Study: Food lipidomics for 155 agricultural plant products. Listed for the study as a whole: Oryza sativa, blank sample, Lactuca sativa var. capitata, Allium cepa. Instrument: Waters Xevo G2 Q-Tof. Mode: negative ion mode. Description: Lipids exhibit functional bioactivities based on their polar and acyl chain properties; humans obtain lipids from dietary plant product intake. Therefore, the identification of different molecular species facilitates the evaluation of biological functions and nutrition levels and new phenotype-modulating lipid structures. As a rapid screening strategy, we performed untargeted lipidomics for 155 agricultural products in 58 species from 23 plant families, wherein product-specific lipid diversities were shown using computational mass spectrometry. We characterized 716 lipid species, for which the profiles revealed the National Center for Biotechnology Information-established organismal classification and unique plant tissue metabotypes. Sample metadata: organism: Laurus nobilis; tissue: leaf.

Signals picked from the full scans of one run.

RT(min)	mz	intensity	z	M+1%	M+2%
4.52	1022.521	5.2e2	-	-	-
4.52	1025.539	4.5e2	-	-	-
4.52	976.508	2.4e2	-	-	-
4.54	101.937	2.4e2	-	-	-
4.55	732.453	5.1e2	-	-	-
4.55	322.714	4.1e2	-	-	-
4.55	841.601	2.7e2	-	-	-
4.57	821.567	7.3e2	1	76	-
4.58	819.556	5.2e2	1	71	-
4.58	744.557	4.1e2	-	-	-
4.58	1011.527	3.6e2	-	-	-
4.58	940.539	2.1e2	-	-	-
4.58	939.548	1.9e2	-	-	-
4.59	698.496	5.8e2	-	-	-
4.59	815.555	7.8e2	-	-	-
4.59	839.607	6.3e2	-	-	-
4.59	856.539	3.1e2	-	-	-
4.59	813.591	6.5e2	-	-	-
4.59	800.538	6.3e2	-	-	-
4.59	1015.655	5.5e2	-	-	-
4.59	817.547	3.8e2	-	-	-
4.59	320.719	3.5e2	-	-	-
4.59	962.612	2.9e2	-	-	-
4.59	980.481	2.9e2	-	-	-
4.59	859.669	2.5e2	-	-	-
4.59	219.844	2.1e2	-	-	-
4.61	960.608	5.1e2	-	-	-
4.61	827.586	4.2e2	-	-	-
4.61	700.487	3.3e2	-	-	-
4.61	197.153	2.3e2	-	-	-
4.61	756.448	2.1e2	-	-	-
4.61	796.560	6.6e2	-	-	-
4.61	782.613	5.1e2	-	-	-
4.61	142.882	5.0e2	-	-	-
4.61	159.973	3.5e2	-	-	-
4.61	465.435	2.7e2	-	-	-
4.61	124.052	1.9e2	-	-	-
4.61	144.880	7.9e2	-	-	-
4.61	691.435	5.7e2	1	61	-
4.61	792.540	2.3e2	-	-	-
4.62	109.040	7.6e2	-	-	-
4.62	965.640	5.5e2	-	-	-
4.62	437.402	4.0e2	-	-	-
4.62	734.457	4.0e2	-	-	-
4.62	667.440	7.4e2	-	-	-
4.62	832.584	3.4e2	-	-	-
4.62	851.588	2.5e2	-	-	-
4.63	813.574	5.6e2	-	-	-
4.63	133.014	3.9e2	-	-	-
4.63	968.500	2.9e2	-	-	-
4.63	683.461	2.4e2	-	-	-
4.63	286.759	2.4e2	-	-	-
4.63	123.057	2.2e2	-	-	-
4.63	794.543	6.5e2	-	-	-
4.63	509.461	5.8e2	-	-	-
4.63	322.717	4.7e2	-	-	-
4.63	496.487	4.2e2	-	-	-
4.63	101.934	3.5e2	-	-	-
4.63	1006.655	3.4e2	-	-	-
4.63	899.600	2.5e2	-	-	-
4.63	109.041	6.7e2	-	-	-
4.64	691.445	8.2e2	-	-	-
4.64	743.549	5.2e2	-	-	-
4.64	121.044	2.6e2	-	-	-
4.64	919.587	2.3e2	-	-	-
4.64	783.625	5.8e2	-	-	-
4.64	539.385	4.9e2	-	-	-
4.64	843.602	4.5e2	-	-	-
4.64	197.811	2.9e2	-	-	-
4.64	800.538	2.9e2	-	-	-
4.65	779.602	6.9e2	-	-	-
4.65	737.435	2.3e2	-	-	-
4.65	756.456	2.0e2	-	-	-
4.66	828.597	8.3e2	-	-	-
4.66	111.008	7.6e2	-	-	-
4.66	763.605	7.5e2	-	-	-
4.66	845.583	2.6e2	-	-	-
4.67	517.436	5.3e2	-	-	-
4.67	837.648	2.4e2	-	-	-
4.68	858.632	5.8e2	-	-	-
4.68	134.895	2.4e2	-	-	-
4.68	823.564	2.2e2	-	-	-
4.69	571.499	6.6e2	-	-	-
4.70	425.402	2.2e2	-	-	-
4.70	468.288	2.0e2	-	-	-
4.71	674.478	5.8e2	-	-	-
4.73	803.581	8.5e2	-	-	-
4.73	829.624	8.3e2	-	-	-
4.73	991.656	6.8e2	-	-	-
4.73	195.815	5.5e2	-	-	-
4.73	101.933	4.4e2	-	-	-
4.73	1576.975	2.8e2	-	-	-
4.74	1013.542	8.6e2	1	47	-
4.74	966.526	8.5e2	1	75	-
4.74	1005.484	6.9e2	-	-	-
4.74	698.486	6.2e2	-	-	-
4.74	1019.509	5.7e2	-	-	-
4.74	531.440	5.7e2	-	-	-
4.74	1098.552	5.6e2	-	-	-
4.74	1021.509	3.8e2	-	-	-
4.74	1579.009	3.8e2	-	-	-
4.74	134.892	3.2e2	-	-	-
4.74	946.508	2.1e2	-	-	-
4.76	841.580	5.9e2	-	-	-
4.76	320.718	5.2e2	-	-	-
4.77	153.867	1.9e2	-	-	-
4.78	801.604	8.5e2	-	-	-
4.78	199.810	3.8e2	-	-	-
4.78	439.414	5.9e2	-	-	-
4.78	440.420	4.0e2	-	-	-
4.79	996.493	4.3e2	-	-	-
4.79	668.446	2.5e2	-	-	-
4.79	796.627	1.9e2	-	-	-
4.81	994.495	6.4e2	-	-	-
4.81	827.593	5.8e2	-	-	-
4.81	899.677	5.7e2	-	-	-
4.81	914.593	5.6e2	-	-	-
4.81	107.027	3.8e2	-	-	-
4.81	106.038	2.4e2	-	-	-
4.81	733.453	2.0e2	-	-	-
4.83	945.623	2.8e2	-	-	-
4.83	144.927	1.9e2	-	-	-
4.85	976.634	6.5e2	-	-	-
4.85	805.598	6.3e2	-	-	-
4.85	819.571	3.5e2	-	-	-
4.85	1486.103	3.5e2	-	-	-
4.85	144.883	3.2e2	-	-	-
4.87	509.452	4.0e2	-	-	-
4.87	485.281	2.9e2	-	-	-
4.87	769.443	4.4e2	-	-	-
4.87	153.866	2.2e2	-	-	-
4.88	757.420	2.3e2	-	-	-
4.88	694.459	6.8e2	-	-	-
4.88	111.009	4.9e2	-	-	-
4.88	121.040	4.0e2	-	-	-
4.88	827.609	3.7e2	-	-	-
4.88	734.469	3.3e2	-	-	-
4.88	439.406	2.6e2	-	-	-
4.89	698.481	7.4e2	-	-	-
4.89	756.445	4.0e2	-	-	-
4.89	791.419	2.8e2	-	-	-
4.89	191.019	7.8e2	-	-	-
4.89	197.808	6.0e2	-	-	-
4.89	783.635	5.9e2	-	-	-
4.89	694.444	5.0e2	-	-	-
4.89	685.475	5.0e2	-	-	-
4.89	840.567	4.0e2	-	-	-
4.89	134.036	2.6e2	-	-	-
4.90	674.480	7.1e2	-	-	-
4.90	136.050	2.4e2	-	-	-
4.90	754.439	2.4e2	-	-	-
4.90	531.446	7.0e2	-	-	-
4.90	195.809	6.5e2	-	-	-
4.90	692.432	4.7e2	-	-	-
4.90	800.542	4.7e2	-	-	-
4.90	769.389	3.8e2	-	-	-
4.90	739.448	2.4e2	-	-	-
4.91	782.613	6.9e2	-	-	-
4.91	817.587	3.3e2	-	-	-
4.91	133.013	2.2e2	-	-	-
4.91	780.610	8.2e2	-	-	-
4.91	144.877	7.2e2	-	-	-
4.91	468.419	8.1e2	-	-	-
4.91	804.578	6.9e2	-	-	-
4.91	732.447	4.7e2	-	-	-
4.91	159.977	3.5e2	-	-	-
4.91	821.547	2.9e2	-	-	-
4.91	773.387	2.8e2	-	-	-
4.92	395.390	7.3e2	-	-	-
4.92	862.647	5.8e2	-	-	-
4.92	320.720	5.2e2	-	-	-
4.92	796.609	3.6e2	-	-	-
4.92	834.624	3.0e2	-	-	-
4.92	970.527	3.0e2	-	-	-
4.92	841.579	2.6e2	-	-	-
4.92	757.441	2.6e2	-	-	-
4.92	735.466	2.2e2	-	-	-
4.92	150.065	1.9e2	-	-	-
4.93	780.696	7.6e2	-	-	-
4.93	599.511	3.5e2	-	-	-
4.94	696.473	7.6e2	-	-	-
4.94	800.534	5.1e2	-	-	-
4.94	756.456	4.1e2	-	-	-
4.94	324.714	2.1e2	-	-	-
4.94	450.351	7.2e2	-	-	-
4.94	797.616	7.2e2	1	31	-
4.94	451.356	6.0e2	-	-	-
4.94	144.882	5.0e2	-	-	-
4.94	299.199	4.7e2	-	-	-
4.94	382.380	4.4e2	-	-	-
4.94	781.688	3.9e2	-	-	-
4.94	734.460	3.8e2	-	-	-
4.94	691.446	7.4e2	-	-	-
4.94	951.520	5.5e2	-	-	-
4.94	493.457	2.0e2	-	-	-
4.95	953.521	7.4e2	1	49	46
4.95	764.617	6.9e2	-	-	-
4.95	888.688	2.4e2	-	-	-
4.95	546.436	3.0e2	-	-	-
4.95	840.576	2.4e2	-	-	-
